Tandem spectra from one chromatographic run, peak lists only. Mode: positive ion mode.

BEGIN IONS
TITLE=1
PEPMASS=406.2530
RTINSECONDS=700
85.027 15
87.043 15
98.101 10
122.987 9
127.013 9
144.018 9
145.048 22
167.035 14
183.038 10
218.031 10
219.042 11
224.028 13
228.015 9
228.051 12
252.047 10
254.807 12
267.075 9
272.079 12
286.022 11
322.727 10
345.090 9
384.239 31
384.751 14
385.739 96
386.244 44
386.735 40
387.233 13
387.734 17
388.198 10
394.230 10
394.681 12
394.748 100
395.242 39
395.678 10
395.756 32
396.747 30
END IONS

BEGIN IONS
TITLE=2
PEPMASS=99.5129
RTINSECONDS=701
88.004 17
89.004 12
97.009 100
97.131 19
END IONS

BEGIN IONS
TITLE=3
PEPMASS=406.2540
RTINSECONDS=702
85.028 40
87.048 11
90.969 9
97.028 10
125.987 9
130.892 15
145.050 36
157.975 9
159.991 9
163.006 9
165.017 9
172.060 10
175.032 10
181.017 9
183.005 14
192.016 9
195.070 9
210.005 13
230.031 12
240.966 10
254.130 13
295.033 14
300.109 12
384.238 14
385.744 92
385.973 13
386.238 33
386.718 21
386.743 21
387.237 11
388.746 9
394.748 100
395.242 24
395.743 46
396.241 12
406.257 16
END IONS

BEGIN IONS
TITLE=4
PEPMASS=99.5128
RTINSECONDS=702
75.942 14
92.950 26
97.010 100
END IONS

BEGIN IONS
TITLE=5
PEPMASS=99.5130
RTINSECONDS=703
74.939 12
83.999 17
88.003 22
92.949 16
97.009 100
98.008 35
END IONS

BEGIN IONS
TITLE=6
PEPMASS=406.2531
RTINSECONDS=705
83.085 9
85.027 11
123.082 11
137.963 10
140.990 9
145.048 35
169.016 8
173.019 11
178.955 9
185.038 18
186.005 11
192.005 10
193.005 8
214.014 14
217.044 9
233.087 10
255.001 13
272.256 10
286.091 10
294.067 11
299.846 8
300.082 15
344.069 11
376.221 13
382.759 9
384.239 33
385.745 61
386.241 67
386.735 47
387.245 14
394.222 32
394.747 100
395.243 25
395.738 54
396.193 9
396.255 17
END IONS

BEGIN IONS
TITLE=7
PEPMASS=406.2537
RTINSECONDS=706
83.083 17
85.030 25
90.978 11
91.035 10
97.025 15
124.990 12
145.048 33
163.004 14
176.003 9
196.000 9
208.037 10
211.075 9
224.038 11
224.104 9
237.108 9
262.077 10
269.144 10
305.822 10
320.146 13
377.968 13
385.741 90
385.945 10
385.980 11
386.230 35
386.739 33
387.213 10
387.241 12
387.339 10
387.742 14
387.981 12
394.744 100
395.154 9
395.251 22
395.720 11
396.239 21
406.254 27
END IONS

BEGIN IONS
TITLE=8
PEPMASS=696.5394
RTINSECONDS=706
87.046 11
203.129 7
229.050 11
235.236 9
250.260 8
262.220 7
262.253 92
263.247 40
265.154 8
265.267 8
266.251 8
272.255 9
280.262 9
284.255 8
286.078 8
504.485 7
516.425 11
516.480 12
517.480 20
518.491 26
519.487 10
524.529 7
547.832 7
551.054 9
556.598 8
573.574 8
575.504 13
607.592 7
613.682 8
618.086 10
628.882 10
630.526 7
653.445 8
685.652 7
693.983 8
696.539 100
END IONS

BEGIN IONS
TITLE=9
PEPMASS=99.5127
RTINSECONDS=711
88.003 39
97.010 100
END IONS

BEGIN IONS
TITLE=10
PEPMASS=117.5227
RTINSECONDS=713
76.934 100
94.946 78
104.939 87
END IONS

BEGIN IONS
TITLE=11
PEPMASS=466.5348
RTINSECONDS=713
90.968 3
90.979 3
140.979 2
189.012 2
212.239 2
213.136 2
213.944 2
280.861 2
302.823 2
303.020 2
340.084 3
350.806 2
350.838 2
354.354 1
373.837 2
384.692 2
395.750 2
405.857 2
414.795 1
414.956 2
419.251 2
419.729 2
420.797 2
423.771 3
424.761 2
448.216 1
466.534 100
END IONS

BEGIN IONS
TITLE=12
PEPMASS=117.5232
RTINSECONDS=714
116.107 31
116.942 13
116.970 100
117.061 26
117.102 38
END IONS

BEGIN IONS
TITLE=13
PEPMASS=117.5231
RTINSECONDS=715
76.933 85
94.931 56
94.949 100
98.059 90
END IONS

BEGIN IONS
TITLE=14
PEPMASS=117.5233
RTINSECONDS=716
76.934 100
94.946 93
99.045 96
END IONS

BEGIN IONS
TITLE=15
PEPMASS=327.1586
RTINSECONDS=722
97.066 12
116.969 27
157.067 16
158.986 12
192.876 26
194.869 12
197.059 24
210.887 20
212.882 10
214.096 14
225.094 12
228.898 17
233.901 30
239.029 19
239.073 25
240.873 14
241.049 23
242.874 10
243.882 16
252.079 12
253.081 17
255.058 21
259.099 14
261.895 61
263.867 9
271.057 12
279.902 50
281.910 30
282.108 13
284.821 13
284.913 12
285.113 11
286.305 10
297.115 11
297.155 10
327.162 100
END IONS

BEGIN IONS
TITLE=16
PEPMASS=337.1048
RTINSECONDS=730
85.064 11
85.096 9
97.106 10
121.102 10
133.980 10
147.110 8
150.103 7
197.112 9
233.128 9
252.069 9
263.896 8
266.120 11
278.038 7
313.677 8
314.892 7
317.226 6
329.909 7
335.232 7
335.260 18
337.110 100
END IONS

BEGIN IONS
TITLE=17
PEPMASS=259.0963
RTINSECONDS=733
148.958 5
160.053 4
175.126 5
189.055 14
198.069 4
201.052 11
202.065 5
202.084 5
203.039 7
203.069 5
203.141 5
205.050 22
205.102 8
210.884 4
211.076 3
212.886 5
217.046 12
217.868 6
217.888 7
228.892 5
229.049 24
230.055 7
230.865 9
231.073 4
235.895 6
238.871 7
241.089 11
243.069 13
244.071 4
251.911 4
252.906 7
253.872 4
253.904 21
257.146 4
257.272 6
259.099 100
END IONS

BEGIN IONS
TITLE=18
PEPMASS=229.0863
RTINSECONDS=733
80.879 9
105.915 6
117.073 9
118.052 6
119.975 17
126.047 4
128.065 7
131.038 5
131.048 7
139.070 7
141.073 9
145.956 8
146.071 7
146.948 5
154.058 9
155.079 5
159.039 11
160.052 4
163.965 9
165.962 5
172.051 5
173.094 7
173.962 6
175.040 17
176.045 5
184.887 5
187.045 18
187.090 8
189.055 7
197.057 6
200.980 5
201.057 11
210.148 8
213.053 16
229.089 100
END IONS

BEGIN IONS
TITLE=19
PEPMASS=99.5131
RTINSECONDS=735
79.001 9
80.940 9
87.060 9
88.005 13
97.010 100
98.007 5
END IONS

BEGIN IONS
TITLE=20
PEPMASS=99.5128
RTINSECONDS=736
74.938 13
97.009 100
98.004 17
END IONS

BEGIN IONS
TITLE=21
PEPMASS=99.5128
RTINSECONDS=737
88.003 30
97.012 100
98.006 33
END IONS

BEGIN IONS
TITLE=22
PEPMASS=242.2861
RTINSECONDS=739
86.102 13
131.048 9
167.940 16
173.082 11
189.056 19
190.916 9
201.975 10
202.106 5
205.199 17
210.879 7
223.134 9
228.891 12
229.051 9
233.905 8
238.870 8
242.283 100
END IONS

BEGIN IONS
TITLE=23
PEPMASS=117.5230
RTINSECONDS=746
93.956 100
END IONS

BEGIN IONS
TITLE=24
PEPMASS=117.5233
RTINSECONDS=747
76.927 82
93.955 100
104.938 71
END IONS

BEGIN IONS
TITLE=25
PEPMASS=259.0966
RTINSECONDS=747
83.091 9
111.041 10
116.972 6
117.959 7
135.967 7
162.034 9
173.059 15
187.871 3
189.047 7
201.058 19
202.013 3
216.039 4
217.048 13
217.082 4
218.051 9
220.857 8
227.074 15
229.047 23
230.060 7
234.899 7
243.066 8
244.075 13
249.914 5
251.912 7
254.116 7
259.099 100
END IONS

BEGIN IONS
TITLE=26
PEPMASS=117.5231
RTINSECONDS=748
76.933 40
85.043 64
112.955 100
115.964 26
END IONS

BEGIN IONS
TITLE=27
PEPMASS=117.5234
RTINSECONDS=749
76.934 100
77.935 89
93.959 65
94.943 49
115.963 62
END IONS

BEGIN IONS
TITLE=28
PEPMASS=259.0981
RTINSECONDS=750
90.979 10
91.982 7
115.054 8
145.073 6
149.061 6
150.056 5
178.823 4
188.075 8
189.058 15
189.099 5
191.894 6
201.117 6
202.081 6
202.118 7
205.051 5
213.055 12
213.988 6
214.057 8
217.049 9
217.077 6
217.119 6
219.132 4
222.099 3
227.064 4
228.892 5
229.046 17
230.056 8
233.899 5
234.885 4
235.890 5
242.989 4
243.070 8
244.077 9
259.097 100
END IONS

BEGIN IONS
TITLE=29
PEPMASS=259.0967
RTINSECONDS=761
90.975 6
129.065 5
154.078 3
156.061 5
173.059 5
189.056 5
193.883 5
199.068 4
205.053 16
211.888 3
217.034 6
218.093 5
219.070 6
228.041 4
228.915 6
228.961 3
229.049 10
230.054 5
231.061 12
231.100 7
231.871 8
233.895 11
236.893 4
237.887 3
240.272 10
241.091 7
241.195 6
241.889 7
243.068 37
244.078 6
246.231 4
251.915 5
253.998 4
259.095 100
END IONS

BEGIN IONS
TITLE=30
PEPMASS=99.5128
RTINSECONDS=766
88.005 12
92.934 12
97.009 100
END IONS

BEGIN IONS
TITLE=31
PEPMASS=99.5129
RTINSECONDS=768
74.937 10
79.997 9
88.004 26
89.005 6
97.010 100
98.011 8
END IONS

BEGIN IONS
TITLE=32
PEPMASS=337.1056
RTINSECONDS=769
97.101 8
104.969 7
176.993 5
197.031 8
198.863 7
208.915 8
211.164 12
255.180 5
260.873 8
268.262 8
289.682 15
295.195 10
299.021 8
335.228 8
335.338 10
337.102 100
END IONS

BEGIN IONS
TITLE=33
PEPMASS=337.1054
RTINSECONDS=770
189.874 5
190.072 6
200.011 4
202.896 11
207.134 7
279.269 5
296.327 4
310.078 5
330.807 6
337.105 100
END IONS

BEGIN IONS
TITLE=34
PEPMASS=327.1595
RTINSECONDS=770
90.974 33
98.986 14
116.976 12
128.065 14
128.963 13
158.964 60
181.162 13
197.066 17
202.114 12
204.127 12
210.882 21
216.895 13
219.898 12
226.135 12
230.867 13
233.899 46
238.887 27
243.885 30
245.012 18
251.915 39
256.897 21
258.890 13
261.896 89
263.892 44
279.903 56
281.903 36
284.912 46
285.118 19
285.233 19
285.920 14
286.093 14
297.116 24
303.919 13
312.139 29
325.202 20
327.157 100
END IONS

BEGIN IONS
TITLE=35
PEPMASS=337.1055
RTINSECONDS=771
80.945 11
107.968 13
151.034 6
154.986 5
165.167 6
190.906 8
210.882 8
295.165 4
308.907 10
313.127 12
337.107 100
END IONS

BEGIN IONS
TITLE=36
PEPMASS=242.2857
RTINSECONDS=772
85.103 11
90.974 10
118.982 7
149.112 9
169.078 7
183.003 6
184.083 6
192.868 4
200.048 5
203.002 5
226.108 6
230.882 3
242.287 100
END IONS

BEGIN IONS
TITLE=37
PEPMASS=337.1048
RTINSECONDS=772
140.069 12
253.134 3
256.259 6
262.076 5
303.295 4
335.205 8
337.107 100
END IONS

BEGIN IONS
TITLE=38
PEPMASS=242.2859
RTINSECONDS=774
85.102 24
115.964 8
116.985 6
118.975 8
126.969 6
133.974 9
135.993 14
140.002 12
143.058 9
145.998 17
184.893 34
189.053 5
190.981 8
203.141 10
210.883 11
215.886 8
226.071 15
233.903 15
239.877 6
242.286 100
END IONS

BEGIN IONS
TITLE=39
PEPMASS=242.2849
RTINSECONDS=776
133.975 9
153.163 11
162.108 10
162.907 18
170.064 12
173.061 13
184.888 23
189.056 13
192.871 9
202.994 7
215.119 8
215.895 21
217.872 7
224.161 10
225.921 11
226.125 9
228.896 8
230.861 10
231.905 7
233.899 8
238.873 9
242.282 100
END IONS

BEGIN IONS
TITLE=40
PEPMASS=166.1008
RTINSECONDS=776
107.059 5
121.081 11
123.078 14
124.085 42
125.103 13
125.985 8
126.078 13
126.101 11
148.090 16
149.070 11
149.088 10
164.142 6
166.097 100
END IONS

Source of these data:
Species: Citrus sinensis
Instrument: maXis 4G
Preparation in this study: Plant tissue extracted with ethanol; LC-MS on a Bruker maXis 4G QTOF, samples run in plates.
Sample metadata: health: Unclassified; strain: Valencia; material: Budwood; genotype: rootstock: Swingle; hlb disease rating: 2
Data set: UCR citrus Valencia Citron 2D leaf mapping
